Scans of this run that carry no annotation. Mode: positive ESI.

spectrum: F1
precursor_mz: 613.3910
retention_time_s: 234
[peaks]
86.0969,6
127.0862,6
129.1022,17
132.1020,6
143.1179,10
155.0818,71
157.0967,13
171.1132,10
187.1446,25
201.1232,14
215.1017,9
215.1393,5
229.1182,9
240.1709,17
245.1859,21
256.1658,11
263.1393,10
268.1652,57
269.1678,10
286.1752,6
302.2063,5
353.2527,5
371.1917,8
381.2479,5
385.2074,6
399.2594,100
400.2614,20
484.2746,5

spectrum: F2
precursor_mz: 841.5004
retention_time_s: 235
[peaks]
86.0976,11
143.1193,7
169.1342,21
187.1437,9
197.1285,45
215.1399,20
229.1528,16
230.1119,14
231.1709,10
243.1331,13
244.1316,8
288.1185,12
300.1569,11
328.2221,100
329.2251,24
360.1913,10
365.2179,7
373.2042,9
383.1909,7
401.2024,51
429.2268,7
442.2676,7
486.2877,27
496.2781,9
514.2863,33
515.2872,8
839.4196,10
841.4983,15

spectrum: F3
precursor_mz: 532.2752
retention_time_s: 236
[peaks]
110.0718,4
116.0702,5
120.0807,7
130.0651,20
132.0806,19
136.0763,5
143.0453,35
158.0845,7
159.0914,15
169.0749,6
170.0601,4
187.0861,35
188.0897,5
231.1702,15
239.0810,6
256.1081,9
274.1180,100
275.1210,20
284.1028,21
302.1129,62
303.1149,12

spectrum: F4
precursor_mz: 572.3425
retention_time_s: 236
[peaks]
86.0963,20
120.0816,21
126.0538,10
169.1340,43
183.1485,44
184.0748,33
195.1134,13
197.1274,48
201.1239,34
211.1431,63
215.1388,10
217.1327,31
229.1190,21
229.1545,77
230.1588,15
245.1292,36
263.1389,100
264.1407,20
279.1679,30
310.2140,17
328.1641,13
360.1907,12
362.2063,11
376.2217,36
377.2278,10
473.2742,87
474.2773,31
572.3431,19

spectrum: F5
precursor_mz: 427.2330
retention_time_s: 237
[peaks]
86.0971,7
129.1024,5
130.0653,100
131.0687,9
155.0598,11
169.0760,50
169.1335,9
170.0793,6
171.1128,11
181.0967,11
197.1277,14
199.1072,16
225.1385,25
226.1430,7
263.1382,16
266.1641,5
268.1432,8
282.1593,16
296.1963,9
298.1759,62
299.1779,12
310.1527,12
314.1495,37
315.1523,9
369.2477,5
397.2417,12
398.2456,6
427.2323,11

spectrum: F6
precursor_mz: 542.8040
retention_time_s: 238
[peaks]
86.0971,7
119.0813,9
120.0812,10
129.1019,6
169.1333,28
173.1280,11
183.1472,6
195.0770,11
195.1147,7
197.1284,47
199.1073,10
201.1212,16
212.1018,6
213.0882,7
229.1197,6
229.1545,17
230.1132,37
254.0914,9
263.1385,100
264.1404,20
282.0828,6
296.1962,21
298.1751,14
314.1355,6
331.1607,12
360.1906,61
361.1926,13
397.2424,6

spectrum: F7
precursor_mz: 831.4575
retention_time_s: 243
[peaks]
199.1071,13
227.1031,47
229.1550,13
245.1095,9
263.1402,10
284.1228,46
285.1256,13
301.1524,14
327.2046,9
355.1964,44
356.1969,18
360.1911,36
361.1963,13
383.1912,100
384.1943,18
440.2130,12
454.2275,15
468.2798,12
496.2764,38
497.2768,11
525.3029,23
553.2966,74
554.2997,21
661.3543,91
662.3582,37
666.3816,29
667.3829,10
831.4586,35

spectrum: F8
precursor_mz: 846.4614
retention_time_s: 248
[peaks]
86.0970,9
199.1803,45
213.1594,12
215.1386,13
227.1751,58
229.1172,16
229.1551,12
230.1205,8
242.1504,8
243.1333,33
244.1296,8
245.1133,17
261.0896,17
279.0984,11
326.2420,8
342.1998,19
356.2160,100
357.2180,18
441.3051,10
455.2841,34
469.3000,52
470.3012,14
540.3744,13
568.3682,26
569.3729,10
584.3315,11
697.4059,13
846.4618,25

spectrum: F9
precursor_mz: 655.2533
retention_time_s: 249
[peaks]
86.0971,15
104.0511,10
120.0796,14
129.1008,8
159.0913,100
160.0948,21
170.0581,9
175.0877,8
183.1495,10
187.0864,19
199.1779,9
201.1239,10
203.0843,14
211.1430,15
215.1372,9
229.1541,43
230.1139,9
244.1135,10
263.1375,10
272.1730,9
297.1257,12
302.1471,18
316.1667,14
326.2065,24
327.2056,8
359.1348,24
360.1360,12
360.1955,9

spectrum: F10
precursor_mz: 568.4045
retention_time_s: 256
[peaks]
86.0985,20
120.0815,13
129.1027,11
130.0644,6
132.1010,9
136.0766,8
143.1166,10
166.0848,7
183.1492,19
197.1306,7
199.1810,54
211.1432,29
213.1240,8
213.1627,7
215.1369,6
217.1336,6
227.1026,9
227.1761,25
229.1542,100
230.1561,16
235.1087,8
245.1170,7
263.1365,13
274.1210,11
302.1122,6
324.2274,10
342.2368,7
436.1823,8

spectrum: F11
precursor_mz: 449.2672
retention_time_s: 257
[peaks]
86.0973,18
88.0415,5
110.0683,7
120.0810,7
129.1010,8
132.1016,17
141.1025,13
156.1019,29
169.1332,92
170.1375,11
183.1125,7
185.1645,8
197.1281,100
198.1310,6
201.1230,90
202.1261,14
213.1581,6
215.1404,9
229.1161,17
243.1321,16
310.2116,25
311.2166,6
326.1698,11
342.2007,4
411.2567,10
425.2353,6
439.2523,23
440.2544,6

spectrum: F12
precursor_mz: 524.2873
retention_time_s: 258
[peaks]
86.0972,8
120.0798,7
141.1027,4
156.1016,7
169.1317,12
183.1127,5
197.1285,13
201.1237,100
202.1270,10
211.1443,4
229.1182,28
229.1542,6
230.1227,4
268.1243,5
310.2105,4
336.1886,7
383.1877,4
433.2402,9

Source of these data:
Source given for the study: environmental samples
MS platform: maXis
Preparation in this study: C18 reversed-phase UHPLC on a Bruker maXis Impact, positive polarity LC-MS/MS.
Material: bacterial isolate
Setting: cave
Title: Cave Bacteria Metabolic Profiling
